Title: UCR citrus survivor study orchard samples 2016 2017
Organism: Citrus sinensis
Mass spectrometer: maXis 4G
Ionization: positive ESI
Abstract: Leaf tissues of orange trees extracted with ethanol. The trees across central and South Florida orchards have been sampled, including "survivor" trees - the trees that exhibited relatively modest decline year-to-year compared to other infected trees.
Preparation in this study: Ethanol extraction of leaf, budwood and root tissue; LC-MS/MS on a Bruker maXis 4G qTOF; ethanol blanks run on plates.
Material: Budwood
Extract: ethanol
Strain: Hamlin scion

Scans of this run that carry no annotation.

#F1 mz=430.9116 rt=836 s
80.934 6 / 80.945 10 / 90.976 28 / 117.947 6 / 133.088 10 / 158.962 50 / 184.892 10 / 188.029 6 / 196.862 7 / 226.951 100 / 258.878 6 / 260.234 8 / 292.984 7 / 297.905 7 / 302.808 7 / 316.872 9 / 362.842 9 / 366.137 8 / 370.208 9 / 385.114 7 / 416.263 6 / 429.288 18

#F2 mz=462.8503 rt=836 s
83.090 10 / 90.977 40 / 158.966 30 / 184.891 8 / 200.863 9 / 200.951 22 / 216.922 9 / 226.951 100 / 227.176 8 / 252.881 8 / 257.096 11 / 267.150 11 / 268.965 9 / 294.936 15 / 324.955 9 / 325.098 10 / 326.873 8 / 363.946 11 / 378.996 10 / 416.943 10 / 428.240 8 / 461.212 9

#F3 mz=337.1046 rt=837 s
82.943 14 / 85.093 5 / 99.982 7 / 204.140 5 / 208.979 6 / 226.953 9 / 229.969 7 / 268.994 10 / 277.289 11 / 280.134 6 / 288.968 5 / 289.220 8 / 296.733 3 / 318.141 4 / 335.182 5 / 335.227 5 / 337.107 100

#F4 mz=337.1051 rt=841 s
106.935 8 / 114.088 14 / 133.973 11 / 184.889 9 / 192.904 8 / 213.014 15 / 226.941 8 / 227.954 15 / 240.062 9 / 249.131 7 / 270.962 12 / 271.013 13 / 280.145 8 / 288.878 7 / 296.308 12 / 335.160 5 / 335.217 5 / 335.306 8 / 337.106 100

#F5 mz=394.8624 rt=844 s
90.976 32 / 107.968 12 / 111.114 18 / 151.071 18 / 158.963 85 / 175.041 13 / 184.885 21 / 192.027 16 / 202.905 12 / 225.008 14 / 226.948 100 / 227.952 18 / 230.880 10 / 244.027 10 / 257.079 10 / 259.003 10 / 262.874 10 / 265.933 11 / 283.106 12 / 380.997 12 / 393.203 53 / 393.289 17

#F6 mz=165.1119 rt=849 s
83.045 23 / 83.059 19 / 123.053 15 / 124.085 100 / 125.068 25 / 137.982 23 / 141.067 22 / 148.084 43

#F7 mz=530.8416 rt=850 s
85.059 5 / 90.981 10 / 158.963 41 / 184.886 7 / 190.896 11 / 209.076 5 / 226.949 100 / 228.956 7 / 303.225 5 / 311.007 7 / 326.980 5 / 334.814 6 / 340.964 5 / 341.973 6 / 352.805 5 / 362.923 5 / 392.087 5 / 394.833 8 / 411.132 5 / 432.769 6 / 463.012 7 / 529.019 6

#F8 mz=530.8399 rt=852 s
83.975 5 / 90.976 15 / 115.963 7 / 135.001 8 / 158.941 10 / 158.964 26 / 189.012 6 / 191.899 18 / 226.842 7 / 226.949 100 / 232.027 6 / 233.911 7 / 311.116 6 / 327.001 5 / 344.821 6 / 362.937 5 / 415.798 5 / 437.990 7 / 482.816 6 / 487.341 5 / 502.191 5 / 504.979 6

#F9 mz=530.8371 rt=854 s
82.946 6 / 90.974 19 / 158.962 27 / 184.888 13 / 206.897 9 / 211.033 6 / 226.950 100 / 232.964 7 / 256.963 5 / 270.102 5 / 284.814 6 / 289.129 6 / 328.930 5 / 332.929 5 / 340.846 6 / 362.904 6 / 413.758 9 / 420.798 6 / 442.741 6 / 442.946 6 / 482.852 9 / 489.995 5

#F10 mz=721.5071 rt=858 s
575.511 7 / 597.484 5 / 663.443 6 / 664.449 4 / 685.380 14 / 685.437 100 / 686.439 16 / 721.507 41

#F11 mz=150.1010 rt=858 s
80.947 11 / 82.942 19 / 94.074 8 / 95.062 8 / 107.966 7 / 109.077 5 / 110.081 12 / 122.090 8 / 135.082 9 / 150.103 100

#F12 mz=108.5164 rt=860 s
107.970 100 / 108.079 77 / 108.516 26

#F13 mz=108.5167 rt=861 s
81.043 77 / 98.947 100

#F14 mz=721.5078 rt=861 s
120.987 5 / 148.998 17 / 184.894 5 / 210.975 5 / 226.946 7 / 352.801 6 / 381.776 5 / 420.880 6 / 424.217 5 / 464.853 5 / 480.831 5 / 497.273 6 / 556.869 7 / 575.504 17 / 576.498 8 / 597.474 9 / 607.392 7 / 663.462 15 / 685.436 100 / 686.444 16 / 692.905 5 / 721.506 67

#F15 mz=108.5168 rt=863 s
107.969 58 / 108.052 70 / 108.082 100

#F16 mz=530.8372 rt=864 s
80.946 9 / 90.976 9 / 158.965 20 / 206.892 4 / 206.965 4 / 211.066 5 / 226.949 100 / 243.933 4 / 327.199 6 / 362.926 12 / 364.983 4 / 384.816 5 / 391.976 5 / 395.822 4 / 422.962 5 / 528.313 6

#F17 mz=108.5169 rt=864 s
98.951 100

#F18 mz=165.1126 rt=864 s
80.947 10 / 84.107 9 / 108.061 11 / 121.092 14 / 124.035 11 / 124.087 39 / 125.077 12 / 135.091 9 / 139.099 10 / 140.985 5 / 147.092 12 / 148.084 20 / 149.088 11 / 150.113 9 / 165.110 100

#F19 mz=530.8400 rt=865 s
90.976 59 / 158.963 56 / 190.898 14 / 191.901 9 / 219.072 11 / 226.952 100 / 227.935 9 / 227.955 9 / 238.901 14 / 242.833 9 / 260.931 10 / 273.102 14 / 283.062 11 / 284.814 11 / 295.822 11 / 317.201 12 / 356.988 15 / 362.886 12 / 362.918 26 / 363.832 10 / 488.772 11 / 490.895 11

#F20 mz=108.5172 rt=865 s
99.512 100

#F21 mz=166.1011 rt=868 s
80.947 18 / 95.084 21 / 107.062 18 / 108.055 21 / 121.893 19 / 121.975 17 / 123.058 19 / 123.081 30 / 124.087 100 / 125.009 18 / 125.083 69 / 126.080 18 / 136.087 23 / 137.109 12 / 147.088 28 / 148.085 37 / 149.080 14

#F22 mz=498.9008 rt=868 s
87.041 7 / 90.976 41 / 133.088 8 / 158.964 60 / 161.018 6 / 183.061 8 / 190.907 13 / 226.901 12 / 226.952 100 / 238.049 7 / 283.130 8 / 292.963 8 / 294.943 22 / 296.838 16 / 322.872 10 / 362.929 31 / 388.828 8 / 409.996 6 / 430.915 11 / 450.919 8 / 458.999 6 / 497.256 7

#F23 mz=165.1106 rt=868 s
80.948 8 / 82.035 6 / 91.049 11 / 110.049 6 / 119.973 6 / 124.086 27 / 125.084 8 / 125.108 6 / 126.087 8 / 135.078 6 / 165.114 100

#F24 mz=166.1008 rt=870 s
83.056 26 / 107.059 17 / 108.145 14 / 111.069 10 / 121.077 11 / 124.087 37 / 125.085 23 / 126.074 5 / 137.108 9 / 138.118 11 / 147.094 7 / 148.083 17 / 149.069 9 / 150.068 12 / 166.103 100

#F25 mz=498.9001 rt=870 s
90.975 29 / 107.964 4 / 132.986 4 / 158.965 28 / 184.887 5 / 216.919 8 / 226.952 100 / 245.833 4 / 252.872 7 / 269.097 5 / 286.980 9 / 295.954 6 / 320.865 7 / 339.160 5 / 362.933 7 / 363.932 6 / 364.039 4 / 367.189 6 / 409.828 4 / 451.832 4 / 453.063 5

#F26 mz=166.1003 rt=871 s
83.060 25 / 107.059 21 / 111.091 15 / 120.084 15 / 124.084 100 / 125.081 22 / 126.080 8 / 133.067 14 / 135.046 19 / 147.092 16 / 148.085 24

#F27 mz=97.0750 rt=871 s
95.940 9 / 97.049 19 / 97.075 100 / 97.110 5

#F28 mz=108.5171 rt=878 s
78.991 12 / 79.007 15 / 88.004 25 / 88.941 21 / 96.008 21 / 98.012 100 / 100.008 29

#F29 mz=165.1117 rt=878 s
111.053 14 / 119.976 9 / 122.072 10 / 123.093 17 / 124.087 19 / 125.078 9 / 139.963 7 / 148.092 35 / 149.072 11 / 165.111 100

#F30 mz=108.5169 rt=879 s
85.005 4 / 91.939 4 / 96.010 11 / 97.007 11 / 98.014 100 / 106.012 7

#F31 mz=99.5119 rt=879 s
88.004 51 / 97.009 100

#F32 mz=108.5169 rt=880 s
78.000 6 / 86.011 10 / 87.003 45 / 88.004 4 / 89.004 5 / 96.007 46 / 97.011 13 / 98.013 100 / 98.926 5 / 100.014 9 / 105.016 4 / 106.016 4

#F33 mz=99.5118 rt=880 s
87.003 8 / 88.004 46 / 88.999 8 / 96.009 12 / 97.008 100 / 98.008 25

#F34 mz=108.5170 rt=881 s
77.997 24 / 79.927 10 / 84.050 8 / 86.007 35 / 87.003 67 / 88.004 10 / 93.986 8 / 94.052 8 / 95.010 7 / 95.031 10 / 96.009 100 / 97.009 19 / 98.013 69 / 99.013 39 / 99.947 5 / 100.028 5 / 100.132 4 / 104.015 8 / 104.036 29 / 105.015 40 / 106.014 18

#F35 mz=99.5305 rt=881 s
79.000 6 / 87.004 10 / 88.004 25 / 89.001 6 / 90.947 5 / 96.009 13 / 97.009 100 / 98.006 19

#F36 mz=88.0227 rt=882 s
74.935 73 / 79.014 100 / 82.996 76 / 86.007 64

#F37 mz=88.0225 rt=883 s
78.000 100 / 78.999 62 / 84.040 45 / 86.004 40

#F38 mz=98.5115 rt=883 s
77.996 6 / 87.005 96 / 88.008 7 / 90.945 7 / 95.011 12 / 96.008 100 / 97.008 25

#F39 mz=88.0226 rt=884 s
77.021 30 / 77.998 52 / 86.005 100 / 88.022 28

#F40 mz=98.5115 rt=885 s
77.998 6 / 86.006 14 / 87.004 93 / 88.005 4 / 90.949 7 / 95.008 7 / 96.009 100 / 97.009 8

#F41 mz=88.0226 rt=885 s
77.998 71 / 81.001 23 / 86.005 100

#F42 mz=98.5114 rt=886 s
77.999 8 / 86.008 5 / 87.003 96 / 90.946 5 / 95.011 6 / 96.009 100

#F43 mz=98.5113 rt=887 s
86.006 8 / 87.004 100 / 88.002 4 / 96.009 85 / 97.010 5

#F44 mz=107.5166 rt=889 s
77.001 11 / 86.004 50 / 87.002 11 / 95.010 100 / 96.011 13 / 97.006 7 / 98.016 18 / 104.011 16

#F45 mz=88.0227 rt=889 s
77.952 11 / 77.999 31 / 86.006 100

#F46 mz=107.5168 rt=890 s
77.001 18 / 78.993 11 / 86.007 100 / 87.004 30 / 90.902 12 / 95.010 49 / 97.011 23 / 104.017 15

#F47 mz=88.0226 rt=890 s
77.999 19 / 85.006 11 / 86.004 100 / 88.022 13

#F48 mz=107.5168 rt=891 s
81.996 7 / 86.006 100 / 87.002 9 / 90.933 6 / 95.010 52 / 96.008 34 / 97.014 6 / 98.011 19 / 98.952 6 / 99.946 6 / 104.015 19

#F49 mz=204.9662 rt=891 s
128.949 61 / 132.997 26 / 133.964 18 / 135.961 28 / 158.953 22 / 163.019 15 / 163.937 20 / 169.025 19 / 171.040 17 / 175.044 23 / 178.054 23 / 181.023 20 / 181.944 23 / 183.029 18 / 185.025 17 / 186.959 35 / 188.108 20 / 189.949 19 / 190.070 25 / 192.041 100 / 194.943 18 / 203.080 27

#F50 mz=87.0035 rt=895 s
76.997 100

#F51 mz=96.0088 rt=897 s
81.938 10 / 86.005 12 / 87.004 100 / 90.946 21 / 96.008 67

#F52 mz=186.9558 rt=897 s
84.958 18 / 114.972 23 / 117.933 18 / 117.978 15 / 119.917 14 / 123.945 14 / 128.950 25 / 131.976 29 / 133.951 14 / 135.945 32 / 136.953 22 / 145.928 40 / 146.959 25 / 153.955 19 / 155.978 16 / 161.945 17 / 161.970 15 / 162.011 14 / 163.939 51 / 175.959 14 / 179.954 18 / 181.952 100

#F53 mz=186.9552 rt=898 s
89.924 8 / 89.939 9 / 100.940 11 / 105.935 17 / 114.965 17 / 116.975 15 / 118.942 12 / 119.949 15 / 128.949 8 / 135.946 17 / 136.953 29 / 142.957 9 / 145.927 21 / 146.961 13 / 153.901 11 / 153.959 21 / 159.968 8 / 161.969 18 / 163.939 100 / 167.957 8 / 174.981 14 / 181.951 73

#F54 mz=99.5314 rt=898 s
86.007 6 / 87.004 100 / 89.002 5 / 90.930 4 / 90.948 22 / 96.008 68 / 97.010 14 / 98.006 10

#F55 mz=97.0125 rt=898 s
87.003 100 / 88.950 4 / 90.949 5 / 95.012 5

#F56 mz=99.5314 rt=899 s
77.999 5 / 87.004 100 / 88.023 5 / 90.947 8 / 96.009 45 / 97.009 5 / 97.969 4

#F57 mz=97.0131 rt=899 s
77.997 15 / 86.006 21 / 87.003 100 / 90.948 11 / 95.011 7 / 97.011 11

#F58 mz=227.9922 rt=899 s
128.961 16 / 129.069 11 / 135.944 13 / 136.952 27 / 142.964 13 / 144.056 12 / 145.928 18 / 147.047 25 / 156.975 16 / 157.062 15 / 158.071 13 / 161.944 18 / 163.939 51 / 171.044 17 / 174.986 26 / 175.038 25 / 181.950 100 / 184.970 12 / 186.956 92 / 203.939 14 / 204.966 76 / 213.065 13

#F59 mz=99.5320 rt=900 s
77.999 6 / 86.006 7 / 87.004 100 / 88.023 6 / 90.947 10 / 96.009 61 / 97.009 8

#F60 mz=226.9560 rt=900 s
91.051 16 / 114.969 11 / 118.943 30 / 119.984 12 / 128.949 16 / 135.945 20 / 142.965 19 / 145.933 25 / 157.069 17 / 159.967 21 / 160.967 16 / 161.943 13 / 163.940 65 / 174.988 24 / 181.949 84 / 184.968 18 / 185.965 11 / 186.957 100 / 187.037 22 / 204.964 70 / 205.971 15 / 213.055 23

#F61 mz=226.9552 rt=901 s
74.952 21 / 97.969 13 / 113.965 14 / 114.969 30 / 115.053 13 / 128.953 26 / 141.956 15 / 144.977 13 / 145.931 24 / 156.975 18 / 161.968 18 / 163.942 58 / 174.990 16 / 179.957 14 / 181.948 100 / 184.962 30 / 184.987 20 / 186.065 12 / 186.955 68 / 187.958 16 / 204.968 51 / 213.063 17
